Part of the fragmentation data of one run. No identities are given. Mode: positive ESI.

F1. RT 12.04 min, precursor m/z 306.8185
peak 80.9505 / 14
peak 82.9459 / 9
peak 90.9705 / 12
peak 92.0568 / 7
peak 107.9643 / 9
peak 138.9048 / 27
peak 140.9018 / 17
peak 148.0892 / 7
peak 179.0787 / 7
peak 184.8918 / 9
peak 213.2400 / 9
peak 218.0054 / 9
peak 304.6847 / 12
peak 305.1580 / 100

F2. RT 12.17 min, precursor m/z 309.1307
peak 80.9468 / 17
peak 82.9440 / 32
peak 90.9796 / 17
peak 96.9181 / 8
peak 140.9026 / 8
peak 168.0635 / 11
peak 184.8851 / 17
peak 186.0881 / 9
peak 211.8668 / 9
peak 218.0139 / 8
peak 242.8445 / 7
peak 265.0279 / 8
peak 307.1679 / 18
peak 309.1306 / 100

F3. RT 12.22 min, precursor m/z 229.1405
peak 90.0528 / 5
peak 118.9662 / 4
peak 119.9747 / 10
peak 120.9526 / 2
peak 123.0838 / 6
peak 158.9607 / 4
peak 184.8873 / 7
peak 184.9769 / 3
peak 186.9908 / 9
peak 189.1187 / 7
peak 210.8159 / 9
peak 211.1230 / 4
peak 229.1409 / 100

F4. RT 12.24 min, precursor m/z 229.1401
peak 90.9774 / 4
peak 118.9664 / 4
peak 119.9702 / 11
peak 149.0727 / 6
peak 156.9910 / 4
peak 163.9634 / 10
peak 184.0681 / 3
peak 189.1145 / 5
peak 190.0982 / 4
peak 212.0697 / 5
peak 213.1300 / 5
peak 229.1422 / 100

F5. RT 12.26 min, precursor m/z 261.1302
peak 90.9748 / 8
peak 91.9805 / 6
peak 159.8896 / 5
peak 181.0390 / 9
peak 189.0973 / 5
peak 194.1545 / 5
peak 202.0954 / 3
peak 204.1002 / 4
peak 215.0923 / 5
peak 218.1663 / 4
peak 221.1640 / 4
peak 232.1273 / 3
peak 246.9062 / 3
peak 261.1297 / 100

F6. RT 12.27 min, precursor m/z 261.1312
peak 80.9428 / 11
peak 90.9779 / 8
peak 135.0053 / 11
peak 136.0201 / 7
peak 141.1691 / 12
peak 170.9897 / 6
peak 187.0110 / 6
peak 198.9536 / 8
peak 218.1656 / 8
peak 222.0034 / 8
peak 231.8998 / 8
peak 233.8988 / 6
peak 235.9018 / 6
peak 261.1304 / 100

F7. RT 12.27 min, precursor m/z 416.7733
peak 80.9473 / 100
peak 82.9432 / 45
peak 107.9668 / 23
peak 120.0856 / 11
peak 140.8913 / 8
peak 188.9276 / 10
peak 217.0342 / 9
peak 248.8598 / 9
peak 272.0242 / 9
peak 300.8155 / 13
peak 331.8482 / 14
peak 350.9761 / 11
peak 368.7553 / 11
peak 382.7623 / 10

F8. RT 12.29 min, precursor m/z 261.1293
peak 80.9485 / 94
peak 85.0431 / 81
peak 104.9859 / 60
peak 116.9714 / 66
peak 120.9688 / 43
peak 132.9888 / 43
peak 146.0914 / 55
peak 184.8900 / 100
peak 189.0566 / 68
peak 194.0673 / 45
peak 202.9001 / 47
peak 227.0551 / 47
peak 228.9030 / 91
peak 245.0707 / 45

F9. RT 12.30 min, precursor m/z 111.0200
peak 88.0068 / 32
peak 97.0097 / 28
peak 99.0564 / 19
peak 100.9901 / 11
peak 105.9905 / 11
peak 106.0159 / 100
peak 109.0181 / 14
peak 111.0227 / 19

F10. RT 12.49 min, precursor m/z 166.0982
peak 80.9462 / 4
peak 123.0968 / 9
peak 124.0853 / 56
peak 125.0731 / 21
peak 147.0890 / 10
peak 148.0456 / 12
peak 149.0702 / 20
peak 166.0986 / 100

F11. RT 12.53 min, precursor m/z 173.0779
peak 127.0486 / 6
peak 130.0641 / 20
peak 132.1403 / 5
peak 173.0787 / 100

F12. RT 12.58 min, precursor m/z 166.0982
peak 80.9471 / 4
peak 123.0828 / 7
peak 124.0832 / 20
peak 125.0783 / 9
peak 125.0935 / 8
peak 148.0854 / 8
peak 149.0235 / 6
peak 149.0693 / 5
peak 155.8727 / 9
peak 166.0987 / 100

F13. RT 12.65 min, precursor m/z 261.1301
peak 80.9475 / 4
peak 90.9764 / 6
peak 133.9750 / 4
peak 161.0635 / 4
peak 189.0988 / 7
peak 194.0077 / 8
peak 199.9901 / 3
peak 201.1258 / 3
peak 228.9018 / 6
peak 245.1518 / 3
peak 257.0612 / 4
peak 257.8867 / 6
peak 258.2445 / 3
peak 261.1301 / 100

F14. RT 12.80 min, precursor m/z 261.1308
peak 110.0839 / 6
peak 163.1473 / 9
peak 170.9902 / 6
peak 172.9848 / 6
peak 195.0195 / 6
peak 203.0840 / 6
peak 206.1221 / 5
peak 220.8692 / 6
peak 233.9042 / 6
peak 237.9957 / 6
peak 238.8781 / 10
peak 241.8917 / 4
peak 259.1183 / 5
peak 261.1305 / 100

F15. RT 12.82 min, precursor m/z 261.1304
peak 80.9497 / 4
peak 178.8852 / 5
peak 189.0932 / 5
peak 192.1023 / 4
peak 210.8843 / 7
peak 220.1435 / 6
peak 220.9445 / 5
peak 236.8664 / 5
peak 237.9987 / 5
peak 256.0072 / 7
peak 261.1292 / 100

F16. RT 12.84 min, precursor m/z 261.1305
peak 90.9740 / 5
peak 138.0961 / 8
peak 149.0606 / 7
peak 161.0980 / 4
peak 162.0423 / 7
peak 186.0794 / 7
peak 193.1068 / 3
peak 198.8840 / 8
peak 201.0387 / 6
peak 202.1451 / 5
peak 218.1409 / 5
peak 255.7649 / 12
peak 256.8840 / 7
peak 261.1276 / 100

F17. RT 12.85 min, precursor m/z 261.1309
peak 80.9502 / 9
peak 134.0708 / 9
peak 146.0803 / 6
peak 165.0817 / 6
peak 170.9657 / 5
peak 172.9917 / 5
peak 175.9757 / 4
peak 203.1188 / 9
peak 215.1380 / 5
peak 218.0588 / 6
peak 235.1864 / 6
peak 246.1574 / 6
peak 259.1174 / 7
peak 261.1325 / 100

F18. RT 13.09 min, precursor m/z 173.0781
peak 130.0595 / 10
peak 133.9270 / 4
peak 173.0777 / 100

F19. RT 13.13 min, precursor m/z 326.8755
peak 80.9464 / 19
peak 82.9420 / 10
peak 90.9771 / 71
peak 116.9698 / 17
peak 158.9627 / 100
peak 176.9764 / 11
peak 190.8988 / 17
peak 243.8889 / 9
peak 260.0451 / 10
peak 261.8910 / 42
peak 279.9033 / 14
peak 281.9072 / 13
peak 306.9110 / 10
peak 324.2745 / 9

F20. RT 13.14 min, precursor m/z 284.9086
peak 80.9480 / 44
peak 168.0359 / 12
peak 192.8687 / 14
peak 216.9207 / 100
peak 218.9301 / 12
peak 225.1219 / 12
peak 230.8958 / 15
peak 233.8978 / 28
peak 238.8799 / 11
peak 261.8951 / 26
peak 279.9049 / 19
peak 283.1021 / 22
peak 283.1640 / 13
peak 283.1812 / 11

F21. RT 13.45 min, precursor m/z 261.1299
peak 90.9762 / 4
peak 140.8960 / 2
peak 205.0752 / 3
peak 210.8814 / 3
peak 219.9870 / 6
peak 220.0874 / 6
peak 233.8935 / 3
peak 237.9970 / 13
peak 245.0779 / 4
peak 261.1302 / 100

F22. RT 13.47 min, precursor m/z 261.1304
peak 134.9995 / 7
peak 157.1028 / 6
peak 161.0947 / 6
peak 164.0375 / 7
peak 194.0105 / 7
peak 242.1725 / 11
peak 261.1337 / 100

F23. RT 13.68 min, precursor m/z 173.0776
peak 87.0795 / 6
peak 113.0681 / 5
peak 130.0609 / 19
peak 173.0775 / 100

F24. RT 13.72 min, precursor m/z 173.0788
peak 126.1380 / 7
peak 139.9833 / 5
peak 148.9674 / 6
peak 173.0795 / 100

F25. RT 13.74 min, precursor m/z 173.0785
peak 90.9753 / 7
peak 130.0589 / 12
peak 147.0907 / 6
peak 151.9370 / 6
peak 158.0551 / 10
peak 173.0795 / 100

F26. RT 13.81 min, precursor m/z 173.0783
peak 104.0102 / 13
peak 105.8881 / 5
peak 130.0615 / 17
peak 173.0789 / 100

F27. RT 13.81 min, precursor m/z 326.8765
peak 80.9455 / 25
peak 90.9768 / 72
peak 158.9637 / 100
peak 186.2114 / 10
peak 203.1379 / 8
peak 228.9604 / 10
peak 240.9758 / 10
peak 251.9052 / 10
peak 259.8843 / 8
peak 263.8852 / 13
peak 267.9778 / 11
peak 281.9060 / 15
peak 286.1963 / 10
peak 302.9264 / 9

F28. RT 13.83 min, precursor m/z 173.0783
peak 91.9787 / 7
peak 130.0570 / 9
peak 158.0809 / 5
peak 171.1001 / 6
peak 173.0775 / 100

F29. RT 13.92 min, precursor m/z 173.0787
peak 90.9752 / 7
peak 131.0669 / 14
peak 132.9869 / 8
peak 140.1577 / 5
peak 173.0794 / 100

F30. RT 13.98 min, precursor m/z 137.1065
peak 80.9461 / 21
peak 137.1053 / 100

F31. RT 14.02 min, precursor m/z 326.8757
peak 90.9763 / 100
peak 132.0729 / 12
peak 132.9912 / 9
peak 158.9646 / 65
peak 186.2209 / 9
peak 190.0076 / 11
peak 190.8976 / 19
peak 216.9257 / 12
peak 251.9112 / 8
peak 261.8961 / 8
peak 263.8900 / 9
peak 284.9158 / 14
peak 297.9535 / 8
peak 325.2081 / 15

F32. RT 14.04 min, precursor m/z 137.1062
peak 117.9572 / 8
peak 137.1043 / 100

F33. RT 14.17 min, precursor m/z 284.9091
peak 80.9481 / 47
peak 82.9471 / 31
peak 90.9745 / 48
peak 148.9346 / 11
peak 161.1049 / 15
peak 216.9243 / 100
peak 218.9203 / 21
peak 226.9474 / 31
peak 233.9057 / 24
peak 243.8784 / 12
peak 261.8947 / 27
peak 283.1506 / 14
peak 283.1917 / 13
peak 283.2314 / 13

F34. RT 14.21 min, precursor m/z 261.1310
peak 90.9734 / 12
peak 91.9806 / 4
peak 123.9438 / 9
peak 135.0010 / 11
peak 149.1082 / 6
peak 172.0846 / 7
peak 175.1165 / 6
peak 181.0678 / 8
peak 184.0391 / 7
peak 201.1404 / 8
peak 227.0567 / 6
peak 258.8556 / 5
peak 259.1889 / 11
peak 261.1293 / 100

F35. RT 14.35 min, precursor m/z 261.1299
peak 92.9806 / 4
peak 108.0561 / 8
peak 133.9920 / 5
peak 135.0020 / 5
peak 135.0903 / 6
peak 152.9523 / 4
peak 174.1271 / 5
peak 190.0989 / 6
peak 212.0210 / 5
peak 219.9654 / 4
peak 220.1649 / 4
peak 238.0019 / 5
peak 243.1180 / 5
peak 261.1319 / 100

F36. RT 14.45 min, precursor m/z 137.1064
peak 80.9483 / 7
peak 137.1087 / 100

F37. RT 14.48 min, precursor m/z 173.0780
peak 130.0603 / 17
peak 132.0538 / 12
peak 173.0784 / 100

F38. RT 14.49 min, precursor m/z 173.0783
peak 129.0896 / 6
peak 173.0788 / 100

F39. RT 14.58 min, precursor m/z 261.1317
peak 125.0352 / 7
peak 162.1220 / 7
peak 180.8643 / 7
peak 195.1175 / 7
peak 245.1528 / 7
peak 258.9540 / 6
peak 259.1169 / 12
peak 261.1318 / 100

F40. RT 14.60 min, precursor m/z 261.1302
peak 119.0838 / 8
peak 129.0670 / 10
peak 149.0584 / 9
peak 149.1103 / 10
peak 154.0940 / 13
peak 161.0932 / 15
peak 164.1073 / 11
peak 165.0947 / 8
peak 184.8825 / 12
peak 239.9792 / 11
peak 244.0949 / 7
peak 245.1529 / 11
peak 259.1294 / 10
peak 261.1312 / 100

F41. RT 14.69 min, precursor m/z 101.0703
peak 88.0032 / 3
peak 89.0011 / 12
peak 92.9446 / 1
peak 98.0060 / 21
peak 99.0096 / 5
peak 101.0711 / 100

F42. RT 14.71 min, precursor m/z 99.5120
peak 87.9307 / 4
peak 88.0041 / 5
peak 90.0048 / 5
peak 97.0089 / 100
peak 98.0080 / 8

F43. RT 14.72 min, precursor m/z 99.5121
peak 78.9981 / 5
peak 88.0043 / 40
peak 89.0058 / 7
peak 97.0087 / 100

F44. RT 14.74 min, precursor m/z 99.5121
peak 87.0037 / 4
peak 88.0038 / 23
peak 89.0020 / 9
peak 96.0110 / 4
peak 97.0099 / 100
peak 98.0079 / 17

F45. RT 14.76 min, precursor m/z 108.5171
peak 87.0039 / 36
peak 88.0039 / 18
peak 88.0262 / 11
peak 89.0066 / 9
peak 96.0074 / 51
peak 97.0087 / 59
peak 98.0132 / 100
peak 98.9319 / 5
peak 98.9492 / 12
peak 99.9460 / 16
peak 100.0133 / 4
peak 106.0135 / 23

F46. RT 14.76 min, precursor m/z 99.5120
peak 77.9989 / 6
peak 78.9978 / 9
peak 87.0051 / 15
peak 88.0042 / 37
peak 90.9473 / 4
peak 96.0076 / 14
peak 97.0089 / 100
peak 98.0050 / 10

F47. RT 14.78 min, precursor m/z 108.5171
peak 77.0008 / 6
peak 77.9974 / 8
peak 86.0058 / 56
peak 87.0039 / 100
peak 88.0034 / 22
peak 95.0108 / 12
peak 96.0086 / 66
peak 97.0116 / 10
peak 98.0135 / 92
peak 98.9565 / 6
peak 99.9466 / 5
peak 100.1250 / 10
peak 105.0131 / 8
peak 106.0156 / 16

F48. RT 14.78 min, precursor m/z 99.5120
peak 87.0037 / 56
peak 88.0040 / 52
peak 89.0025 / 5
peak 90.9471 / 6
peak 92.9463 / 5
peak 96.0087 / 47
peak 97.0092 / 100
peak 98.0070 / 23

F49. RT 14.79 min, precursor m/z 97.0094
peak 82.9989 / 19
peak 85.0076 / 17
peak 86.0055 / 20
peak 86.0280 / 22
peak 87.0043 / 100
peak 90.9486 / 24
peak 95.0123 / 26

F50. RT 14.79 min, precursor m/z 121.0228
peak 78.9312 / 23
peak 88.0049 / 33
peak 88.0231 / 79
peak 89.9653 / 23
peak 95.0105 / 20
peak 97.0278 / 49
peak 97.9475 / 31
peak 101.0089 / 21
peak 109.0060 / 25
peak 110.0069 / 21
peak 111.9656 / 24
peak 118.0215 / 100
peak 118.9635 / 46
peak 118.9883 / 26

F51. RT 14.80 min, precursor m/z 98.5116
peak 86.0061 / 11
peak 87.0039 / 99
peak 88.0045 / 15
peak 95.0112 / 11
peak 96.0092 / 100
peak 97.0087 / 29

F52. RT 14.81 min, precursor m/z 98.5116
peak 77.9978 / 9
peak 86.0067 / 5
peak 87.0041 / 100
peak 88.0028 / 5
peak 90.9493 / 8
peak 95.0108 / 7
peak 96.0087 / 98
peak 97.0065 / 9

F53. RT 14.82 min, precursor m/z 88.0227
peak 77.9930 / 21
peak 86.0058 / 100

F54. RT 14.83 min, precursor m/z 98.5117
peak 77.9988 / 8
peak 86.0070 / 10
peak 87.0036 / 100
peak 90.9483 / 8
peak 95.0108 / 11
peak 96.0086 / 88
peak 97.0098 / 8

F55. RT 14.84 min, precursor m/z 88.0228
peak 78.0019 / 31
peak 86.0055 / 100

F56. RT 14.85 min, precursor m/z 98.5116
peak 77.9998 / 10
peak 86.0068 / 9
peak 87.0040 / 100
peak 90.9474 / 5
peak 95.0127 / 6
peak 96.0093 / 99
peak 97.0089 / 9

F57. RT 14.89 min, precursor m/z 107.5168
peak 74.9436 / 23
peak 75.0094 / 32
peak 84.0161 / 30
peak 85.0054 / 35
peak 86.0064 / 35
peak 87.0054 / 63
peak 88.9531 / 25
peak 93.0186 / 67
peak 95.0116 / 100
peak 96.0092 / 25
peak 97.9553 / 21
peak 103.9564 / 28

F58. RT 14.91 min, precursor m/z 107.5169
peak 84.0132 / 23
peak 86.0050 / 67
peak 87.0052 / 36
peak 90.0245 / 32
peak 95.0115 / 100
peak 97.9532 / 78
peak 97.9922 / 17
peak 100.9935 / 15

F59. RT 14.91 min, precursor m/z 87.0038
peak 77.9987 / 15
peak 84.0128 / 14
peak 87.0030 / 100

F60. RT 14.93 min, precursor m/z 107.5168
peak 78.9856 / 30
peak 79.0210 / 27
peak 86.0076 / 64
peak 87.0051 / 20
peak 93.0186 / 79
peak 95.0104 / 29
peak 96.0081 / 100
peak 97.0057 / 22

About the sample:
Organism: Mus musculus
Instrument: maXis
Health: autism spectrum disorder model
Title: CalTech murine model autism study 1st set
